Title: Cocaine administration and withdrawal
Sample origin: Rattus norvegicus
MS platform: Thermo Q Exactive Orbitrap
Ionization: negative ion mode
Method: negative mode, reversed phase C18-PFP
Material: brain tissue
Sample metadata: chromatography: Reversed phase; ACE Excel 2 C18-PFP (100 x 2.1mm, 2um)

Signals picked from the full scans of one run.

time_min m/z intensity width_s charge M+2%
5.27 354.8 5.9e4 3 - -
5.27 857.4 1.3e5 5 - -
5.27 263.3 4.1e4 3 1 -
5.28 311.2 5.5e5 2 1 8
5.28 951.1 5.8e4 6 1 -
5.28 395.0 4.1e4 2 - -
5.28 251.2 3.7e6 2 1 -
5.28 239.2 9.6e5 2 1 -
5.28 542.2 4.2e4 1 1 -
5.29 617.3 6.8e5 1 1 -
5.29 843.6 1.0e5 4 - -
5.29 882.0 6.4e4 8 - -
5.29 928.8 4.8e4 7 - -
5.29 518.2 4.7e4 2 - -
5.30 254.4 1.7e6 1 - -
5.30 593.3 7.2e5 1 1 -
5.30 421.3 4.2e4 1 - -
5.30 470.3 3.8e4 3 1 -
5.31 227.2 9.9e6 2 1 2
5.31 494.2 1.9e5 2 1 -
5.31 454.9 1.1e5 2 - -
5.31 939.1 7.0e4 5 1 -
5.31 353.1 4.5e4 2 - -
5.31 831.8 3.9e4 4 - -
5.32 301.2 2.3e7 2 1 3
5.32 569.3 7.5e5 2 1 5
5.32 579.9 1.9e5 3 - -
5.32 528.2 4.7e4 2 1 -
5.32 883.0 4.5e4 3 - -
5.32 893.2 3.8e4 2 - -
5.32 277.2 1.6e7 2 1 2
5.32 578.4 3.3e5 2 - -
5.32 554.9 3.0e5 2 1 -
5.32 660.4 6.9e4 3 - -
5.32 714.6 5.3e4 3 - -
5.32 847.1 4.7e4 3 - -
5.33 530.8 6.0e5 2 1 -
5.33 325.2 5.7e5 2 1 -
5.33 869.0 6.2e4 4 - -
5.34 506.9 9.5e6 2 1 5
